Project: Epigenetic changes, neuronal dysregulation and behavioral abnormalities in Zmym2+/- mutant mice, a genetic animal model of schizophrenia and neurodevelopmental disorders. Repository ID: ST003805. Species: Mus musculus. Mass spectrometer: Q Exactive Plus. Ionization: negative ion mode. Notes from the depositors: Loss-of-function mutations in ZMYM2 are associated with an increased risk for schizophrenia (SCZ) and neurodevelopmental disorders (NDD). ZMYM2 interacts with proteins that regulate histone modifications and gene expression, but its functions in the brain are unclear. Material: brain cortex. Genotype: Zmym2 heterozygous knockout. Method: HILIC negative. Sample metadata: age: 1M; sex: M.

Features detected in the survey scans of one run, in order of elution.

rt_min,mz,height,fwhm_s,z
14.71,154.941,1.5e5,6,-
14.71,95.980,1.4e5,1,-
14.71,122.976,1.3e6,2,-
14.74,73.030,3.0e5,8,-
14.74,123.992,1.9e5,2,-
14.74,136.937,2.4e5,4,-
14.75,130.087,1.4e5,5,-
14.76,89.024,5.3e5,2,-
14.76,77.970,2.4e5,19,-
14.77,122.976,1.2e6,2,-
14.77,174.059,1.1e5,7,-
14.79,123.992,2.1e5,3,-
14.80,95.980,1.5e5,5,-
14.80,123.992,2.0e5,2,-
14.81,90.986,5.1e5,15,-
14.81,89.024,5.0e5,2,-
14.81,136.937,2.4e5,2,-
14.81,154.942,1.3e5,2,-
14.82,89.024,5.0e5,11,-
14.83,77.970,2.4e5,4,-
14.84,154.942,1.4e5,3,-
14.85,122.976,1.1e6,3,-
14.85,123.992,2.2e5,2,1
14.85,139.015,1.1e6,6,-
14.85,172.950,1.6e5,12,-
14.85,95.980,1.6e5,3,-
14.85,154.941,1.4e5,11,-
14.85,253.021,2.9e5,133,-
14.85,124.999,1.9e5,10,-
14.88,77.970,2.8e5,1,-
14.88,95.980,1.6e5,4,-
14.88,174.059,1.1e5,11,-
14.88,122.976,1.2e6,4,-
14.88,248.974,9.9e5,86,-
14.88,90.986,6.3e5,2,-
14.90,124.999,1.9e5,3,-
14.90,136.937,2.4e5,9,-
14.90,416.271,1.3e5,68,-
14.91,77.970,2.4e5,1,-
14.91,78.967,1.9e5,13,-
14.91,90.986,6.2e5,1,-
14.92,130.087,1.3e5,16,-
14.92,95.980,1.6e5,1,-
14.93,123.992,2.4e5,5,-
14.94,73.030,2.7e5,21,-
14.95,124.999,1.8e5,1,-
14.95,139.015,1.1e6,3,-
14.95,77.970,2.8e5,7,-
14.95,123.991,2.1e5,2,-
14.96,90.986,7.2e5,4,-
14.96,154.942,1.2e5,2,-
14.96,122.976,9.8e5,2,-
14.98,136.937,2.6e5,2,-
14.99,124.999,1.8e5,3,-
14.99,172.951,1.4e5,9,-
15.00,139.015,1.1e6,2,-
15.00,89.024,4.6e5,10,1
15.02,124.999,2.1e5,2,-
15.02,136.937,2.3e5,14,-
15.02,123.012,1.8e5,4,-
15.02,139.015,1.1e6,2,-
15.02,122.976,9.6e5,2,-
15.03,124.999,2.0e5,1,-
15.03,172.950,1.2e5,13,-
15.04,183.024,1.3e5,45,-
15.05,139.015,1.1e6,2,-
15.05,123.992,2.5e5,7,-
15.05,123.012,1.8e5,2,-
15.05,97.988,1.2e5,30,-
15.07,122.976,8.5e5,1,-
15.07,78.967,1.9e5,7,-
15.07,95.980,1.6e5,11,-
15.07,154.941,1.3e5,16,-
15.08,123.012,1.9e5,2,-
15.09,123.992,2.4e5,4,-
15.09,77.970,2.7e5,4,-
15.10,122.976,9.1e5,2,-
15.10,123.012,2.2e5,3,1
15.10,154.942,1.3e5,5,-
15.12,122.976,7.9e5,3,-
15.13,77.970,3.3e5,6,-
15.13,78.967,2.2e5,4,-
15.14,139.015,1.2e6,3,-
15.15,95.980,1.7e5,2,-
15.16,123.992,2.2e5,2,-
15.16,95.980,1.4e5,1,-
15.17,130.087,1.3e5,9,-
15.19,95.980,1.4e5,2,-
15.19,139.015,1.2e6,2,-
15.19,122.976,8.0e5,3,-
15.19,124.999,2.2e5,7,1
15.20,119.017,3.8e5,49,-
15.20,123.012,3.0e5,3,-
15.20,97.988,1.1e5,8,-
15.21,73.030,2.6e5,4,-
15.21,123.992,2.6e5,4,-
15.21,95.980,1.5e5,2,-
15.23,139.015,1.2e6,4,-
15.23,119.017,3.7e5,6,-
15.23,123.012,3.2e5,2,-
15.23,174.059,1.2e5,45,-
15.23,174.955,9.5e5,28,-
15.23,124.999,2.2e5,3,-
15.23,97.988,1.3e5,2,-
15.23,123.057,1.1e5,4,-
15.24,95.980,1.6e5,5,-
15.24,136.937,2.0e5,7,-
15.25,193.054,2.6e5,111,-
15.26,90.986,1.2e6,4,-
15.26,78.967,2.3e5,7,-
15.26,124.999,2.2e5,2,-
15.27,122.976,6.9e5,2,-
15.27,123.012,3.6e5,2,-
15.27,112.052,1.7e5,168,-
15.27,130.087,1.1e5,6,-
15.29,122.976,6.7e5,3,-
15.29,123.012,3.9e5,1,-
15.30,77.970,2.9e5,3,-
15.32,123.012,4.9e5,3,-
15.33,124.999,2.2e5,4,-
15.33,123.057,1.4e5,6,-
15.33,139.015,1.2e6,3,1
15.34,77.970,3.4e5,4,-
15.34,330.998,1.4e5,200,-
15.34,97.988,1.3e5,8,-
15.34,123.992,2.5e5,3,-
15.36,122.976,6.0e5,3,1
15.36,123.012,4.8e5,1,-
15.36,123.057,1.5e5,2,-
15.39,123.992,2.5e5,3,-
15.39,139.015,1.2e6,4,-
15.39,78.967,2.5e5,7,-
15.40,123.012,5.7e5,2,-
15.40,122.976,5.7e5,1,-
15.40,95.980,1.6e5,7,-
15.40,123.057,1.2e5,2,-
15.41,97.988,1.2e5,3,-
15.42,139.015,1.2e6,2,-
15.42,122.976,5.4e5,3,-
15.42,77.970,3.5e5,5,-
15.42,136.937,1.8e5,5,-
15.44,123.012,5.7e5,2,-
15.44,97.988,1.1e5,1,-
15.45,73.030,2.9e5,26,1
15.46,123.012,6.4e5,2,-
15.47,139.015,1.2e6,2,-
15.47,95.980,1.4e5,4,-
15.48,124.999,2.4e5,2,-
15.48,130.087,1.1e5,13,-
15.49,123.992,2.4e5,2,-
15.49,139.015,1.1e6,3,-
15.49,136.937,1.6e5,2,-
15.50,122.976,5.1e5,3,-
15.50,77.970,3.7e5,7,-
15.51,123.057,1.7e5,8,-
15.52,123.012,7.8e5,3,-
15.52,122.976,4.7e5,4,-
15.53,173.958,1.1e6,27,-
15.55,123.056,1.8e5,1,-
15.55,130.087,1.2e5,26,-
15.56,254.961,1.5e5,77,-
15.56,123.992,2.6e5,4,-
15.56,124.999,2.4e5,2,-
15.57,123.012,7.9e5,3,-
15.57,78.967,2.9e5,14,-
15.58,123.056,1.8e5,2,-
15.59,123.992,2.3e5,2,-
15.59,123.012,1.0e6,1,-
15.59,124.999,2.2e5,2,1
15.59,95.980,1.4e5,6,-
15.60,122.976,4.3e5,2,-
15.60,123.057,1.8e5,2,-
15.61,136.937,1.6e5,2,-
15.62,110.993,1.5e5,20,-
15.62,77.970,3.8e5,3,-
15.62,123.991,2.4e5,1,-
15.62,124.999,2.3e5,2,-
15.62,122.976,4.0e5,1,1
15.63,123.056,2.0e5,2,-
15.64,139.015,1.2e6,6,-
15.64,124.999,2.4e5,3,-
15.64,136.937,1.5e5,4,-
15.65,122.976,3.9e5,6,-
15.66,123.992,2.4e5,3,-
15.67,123.057,2.4e5,4,-
15.68,139.015,1.1e6,1,-
15.69,100.934,1.4e5,22,-
15.69,176.047,6.4e5,90,-
15.69,119.017,4.5e5,29,-
15.69,136.937,1.4e5,2,-
15.71,123.012,1.3e6,6,-
15.72,124.999,2.3e5,3,-
15.73,139.015,1.2e6,3,-
15.73,95.980,1.3e5,5,-
15.74,156.944,6.5e5,5,-
15.74,174.955,5.5e5,16,-
15.74,136.937,1.6e5,4,-
15.75,123.057,2.5e5,3,-
15.75,77.970,4.4e5,13,-
15.76,123.012,1.4e6,4,-
